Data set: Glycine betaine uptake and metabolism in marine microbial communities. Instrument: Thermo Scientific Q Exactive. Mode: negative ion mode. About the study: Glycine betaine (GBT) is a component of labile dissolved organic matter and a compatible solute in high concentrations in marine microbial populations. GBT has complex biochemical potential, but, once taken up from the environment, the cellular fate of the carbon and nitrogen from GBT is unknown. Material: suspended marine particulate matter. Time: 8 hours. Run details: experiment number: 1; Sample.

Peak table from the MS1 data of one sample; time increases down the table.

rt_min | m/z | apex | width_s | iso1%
2.36 | 149.0597 | 8.3e5 | 8 | -
2.38 | 60.8694 | 4.8e5 | 8 | -
2.38 | 88.0391 | 8.0e4 | 8 | -
2.39 | 134.0059 | 1.8e5 | 5 | -
2.41 | 68.0129 | 9.2e5 | 7 | -
2.41 | 131.0352 | 8.4e5 | 9 | -
2.41 | 123.0552 | 7.7e5 | 11 | -
2.41 | 66.0085 | 7.2e5 | 10 | -
2.41 | 124.0504 | 6.3e5 | 10 | -
2.41 | 60.9822 | 4.4e5 | 5 | -
2.41 | 97.0395 | 4.3e5 | 3 | -
2.41 | 108.0190 | 3.7e5 | 10 | -
2.41 | 111.0187 | 2.7e5 | 6 | -
2.41 | 154.0863 | 2.0e5 | 21 | -
2.41 | 88.0027 | 1.6e5 | 51 | -
2.41 | 113.0344 | 1.4e5 | 11 | -
2.41 | 117.0908 | 9.6e4 | 7 | -
2.42 | 61.0272 | 2.6e5 | 6 | -
2.42 | 199.0970 | 1.5e5 | 10 | -
2.42 | 61.0367 | 1.5e5 | 11 | -
2.44 | 187.1332 | 3.5e5 | 11 | -
2.44 | 325.1856 | 2.2e5 | 8 | -
2.44 | 149.0758 | 2.1e5 | 8 | -
2.44 | 296.1421 | 1.3e5 | 11 | -
2.45 | 108.0554 | 3.8e5 | 10 | -
2.45 | 170.0813 | 3.2e5 | 7 | -
2.45 | 202.0727 | 2.9e5 | 7 | -
2.45 | 183.1018 | 2.5e5 | 11 | -
2.45 | 148.0695 | 2.0e5 | 16 | -
2.45 | 165.0773 | 1.6e5 | 8 | -
2.47 | 169.0077 | 3.8e5 | 7 | -
2.47 | 61.9982 | 1.8e5 | 16 | -
2.47 | 239.1396 | 1.5e5 | 72 | -
2.47 | 87.0186 | 1.1e5 | 11 | -
2.48 | 122.0347 | 5.8e5 | 8 | -
2.48 | 119.0603 | 2.8e5 | 8 | -
2.48 | 213.0888 | 2.7e5 | 7 | -
2.48 | 216.0885 | 2.6e5 | 8 | -
2.48 | 228.1601 | 2.5e5 | 7 | -
2.48 | 161.0458 | 2.1e5 | 7 | -
2.48 | 281.1604 | 2.0e5 | 6 | -
2.48 | 160.0619 | 2.0e5 | 7 | -
2.48 | 89.0132 | 1.9e5 | 9 | -
2.48 | 237.0890 | 1.7e5 | 7 | -
2.48 | 119.0239 | 1.7e5 | 7 | -
2.50 | 96.9761 | 1.2e5 | 14 | -
2.52 | 186.0777 | 9.9e5 | 5 | -
2.52 | 105.0445 | 9.6e5 | 6 | -
2.52 | 150.0662 | 9.5e5 | 6 | -
2.52 | 157.0510 | 8.5e5 | 5 | -
2.52 | 111.0551 | 8.0e5 | 10 | -
2.52 | 81.0445 | 8.0e5 | 4 | -
2.52 | 147.0665 | 7.9e5 | 7 | -
2.52 | 159.0667 | 7.7e5 | 7 | -
2.52 | 118.0399 | 7.2e5 | 12 | -
2.52 | 177.0772 | 6.7e5 | 5 | -
2.52 | 175.0617 | 5.9e5 | 10 | -
2.52 | 95.0238 | 5.7e5 | 4 | -
2.52 | 123.0664 | 5.3e5 | 11 | -
2.52 | 172.0620 | 5.1e5 | 7 | -
2.52 | 162.0775 | 4.7e5 | 10 | -
2.52 | 149.0458 | 4.7e5 | 9 | -
2.52 | 144.0556 | 4.7e5 | 10 | -
2.52 | 135.0665 | 4.5e5 | 9 | -
2.52 | 146.0713 | 4.4e5 | 8 | -
2.52 | 189.0773 | 4.3e5 | 12 | -
2.52 | 90.0085 | 3.5e5 | 7 | -
2.52 | 61.0019 | 2.5e5 | 5 | -
2.52 | 191.0930 | 2.5e5 | 8 | -
2.52 | 158.0463 | 2.4e5 | 7 | -
2.52 | 160.0506 | 2.4e5 | 7 | -
2.52 | 196.0621 | 2.4e5 | 7 | -
2.52 | 164.0820 | 2.3e5 | 9 | -
2.52 | 228.0886 | 2.3e5 | 7 | -
2.52 | 169.0511 | 2.3e5 | 7 | -
2.52 | 203.0933 | 2.1e5 | 7 | -
2.52 | 173.0459 | 2.1e5 | 7 | -
2.52 | 210.0780 | 1.9e5 | 7 | -
2.52 | 239.1056 | 1.8e5 | 42 | -
2.52 | 61.0097 | 1.6e5 | 11 | -
2.52 | 117.0187 | 1.3e5 | 22 | -
2.52 | 228.9315 | 1.2e5 | 14 | -
2.53 | 135.0440 | 2.6e5 | 6 | -
2.53 | 61.0044 | 2.6e5 | 19 | -
2.53 | 134.0058 | 1.2e5 | 5 | -
2.53 | 72.9919 | 1.1e5 | 7 | -
2.55 | 150.0009 | 3.0e5 | 5 | -
2.56 | 60.9774 | 2.1e5 | 18 | -
2.56 | 162.9591 | 1.5e5 | 7 | -
2.56 | 188.9388 | 9.5e4 | 14 | -
2.58 | 237.1340 | 1.7e5 | 7 | -
2.59 | 157.0859 | 3.3e5 | 14 | -
2.59 | 227.2012 | 1.2e5 | 17 | -
2.61 | 167.0865 | 6.3e5 | 8 | -
2.61 | 213.0724 | 1.6e5 | 6 | -
2.61 | 128.0341 | 1.0e5 | 6 | -
2.62 | 150.0662 | 8.6e5 | 4 | -
2.62 | 110.0347 | 6.1e5 | 11 | -
2.62 | 138.0661 | 5.7e5 | 18 | -
2.62 | 135.0665 | 4.4e5 | 9 | -
2.62 | 65.9971 | 4.0e5 | 16 | -
2.62 | 108.0554 | 3.3e5 | 13 | -
2.62 | 69.0081 | 2.5e5 | 11 | -
2.62 | 173.0459 | 2.3e5 | 11 | -
2.62 | 311.1685 | 1.5e5 | 8 | -
2.64 | 169.0861 | 3.0e5 | 7 | -
2.65 | 96.9588 | 8.8e5 | 8 | -
2.65 | 173.1174 | 7.7e5 | 5 | -
2.67 | 92.0203 | 6.0e5 | 5 | -
2.67 | 93.0001 | 5.3e5 | 5 | -
2.67 | 198.0778 | 5.1e5 | 10 | -
2.67 | 90.0084 | 5.1e5 | 9 | -
2.67 | 161.0816 | 4.5e5 | 8 | -
2.67 | 104.0163 | 4.5e5 | 4 | -
2.67 | 149.0457 | 4.0e5 | 8 | -
2.67 | 200.0934 | 3.9e5 | 12 | -
2.67 | 213.0887 | 3.6e5 | 8 | -
2.67 | 116.0242 | 3.5e5 | 11 | -
2.67 | 185.0818 | 3.4e5 | 11 | -
2.67 | 210.0779 | 3.2e5 | 9 | -
2.67 | 174.0776 | 2.8e5 | 11 | -
2.67 | 121.0395 | 2.7e5 | 11 | -
2.67 | 216.0885 | 2.7e5 | 12 | -
2.67 | 202.0728 | 2.6e5 | 11 | -
2.67 | 89.0132 | 2.4e5 | 9 | -
2.67 | 148.0617 | 2.3e5 | 10 | -
2.67 | 158.0462 | 2.3e5 | 10 | -
2.67 | 204.0885 | 2.2e5 | 11 | -
2.67 | 135.0552 | 2.0e5 | 12 | -
2.67 | 191.0930 | 2.0e5 | 11 | -
2.67 | 115.0388 | 1.4e5 | 29 | -
2.67 | 152.0454 | 1.4e5 | 11 | -
2.67 | 230.1042 | 1.4e5 | 12 | -
2.67 | 127.0753 | 1.1e5 | 7 | -
2.69 | 237.1240 | 9.6e5 | 5 | -
2.69 | 159.1016 | 9.3e5 | 5 | -
2.69 | 513.3288 | 9.2e5 | 4 | -
2.69 | 74.9894 | 9.1e5 | 5 | -
2.69 | 577.3274 | 9.1e5 | 5 | -
2.69 | 93.0176 | 5.0e5 | 4 | -
2.69 | 143.0702 | 4.4e5 | 7 | -
2.69 | 487.3053 | 4.1e5 | 4 | -
2.69 | 569.2640 | 3.6e5 | 4 | -
2.69 | 546.2563 | 3.2e5 | 4 | -
2.69 | 187.0969 | 2.0e5 | 6 | -
2.69 | 201.1237 | 1.9e5 | 5 | -
2.70 | 121.0751 | 8.8e5 | 3 | -
2.70 | 213.0115 | 7.4e5 | 3 | -
2.70 | 243.1599 | 5.6e5 | 5 | -
2.70 | 129.0545 | 4.0e5 | 3 | -
2.70 | 117.0544 | 3.8e5 | 4 | -
2.70 | 63.9994 | 1.9e5 | 9 | -
2.71 | 134.0348 | 8.1e5 | 15 | -
2.71 | 157.0509 | 7.3e5 | 13 | -
2.71 | 122.0347 | 7.0e5 | 9 | -
2.71 | 82.0285 | 6.5e5 | 7 | -
2.71 | 187.0616 | 4.8e5 | 8 | -
2.71 | 134.0712 | 4.1e5 | 11 | -
2.71 | 146.0712 | 3.7e5 | 9 | -
2.71 | 93.0081 | 3.1e5 | 12 | -
2.71 | 161.0458 | 3.1e5 | 11 | -
2.71 | 190.0727 | 3.1e5 | 9 | -
2.71 | 183.0667 | 2.9e5 | 12 | -
2.71 | 119.0239 | 2.7e5 | 10 | -
2.71 | 184.0619 | 2.7e5 | 10 | -
2.71 | 160.0506 | 2.5e5 | 10 | -
2.71 | 146.0348 | 2.4e5 | 14 | -
2.71 | 133.0396 | 2.3e5 | 10 | -
2.71 | 142.0400 | 2.3e5 | 9 | -
2.71 | 165.0773 | 2.0e5 | 10 | -
2.71 | 110.0428 | 1.9e5 | 9 | -
2.71 | 188.0929 | 1.9e5 | 21 | -
2.71 | 158.0714 | 1.9e5 | 11 | -
2.71 | 199.0731 | 1.9e5 | 21 | -
2.71 | 87.0075 | 1.8e5 | 25 | -
2.71 | 228.0886 | 1.7e5 | 11 | -
2.71 | 94.0285 | 1.7e5 | 14 | -
2.71 | 211.0731 | 1.7e5 | 9 | -
2.71 | 227.1046 | 1.6e5 | 10 | -
2.71 | 174.0664 | 1.6e5 | 9 | -
2.71 | 229.0839 | 1.5e5 | 9 | -
2.71 | 218.1040 | 1.1e5 | 11 | -
2.71 | 255.0997 | 9.4e4 | 9 | -
2.73 | 85.0282 | 3.7e5 | 28 | -
2.73 | 227.8667 | 2.1e5 | 22 | -
2.73 | 96.0079 | 1.4e5 | 29 | -
2.73 | 226.1577 | 1.3e5 | 4 | -
2.73 | 239.1123 | 9.2e4 | 36 | -
2.74 | 80.0104 | 1.5e5 | 8 | -
2.74 | 134.8935 | 1.3e5 | 10 | -
2.76 | 186.1128 | 2.2e5 | 8 | -
2.78 | 74.9925 | 1.9e5 | 26 | -
2.78 | 227.8688 | 1.7e5 | 11 | -
2.79 | 60.8694 | 6.2e5 | 8 | -
2.81 | 109.0506 | 1.7e5 | 6 | -
2.82 | 165.0184 | 3.6e5 | 44 | -
2.82 | 229.1441 | 1.2e5 | 9 | -
2.84 | 99.0187 | 4.2e5 | 19 | -
2.84 | 92.0493 | 1.7e5 | 36 | -
2.85 | 61.0173 | 3.6e5 | 16 | -
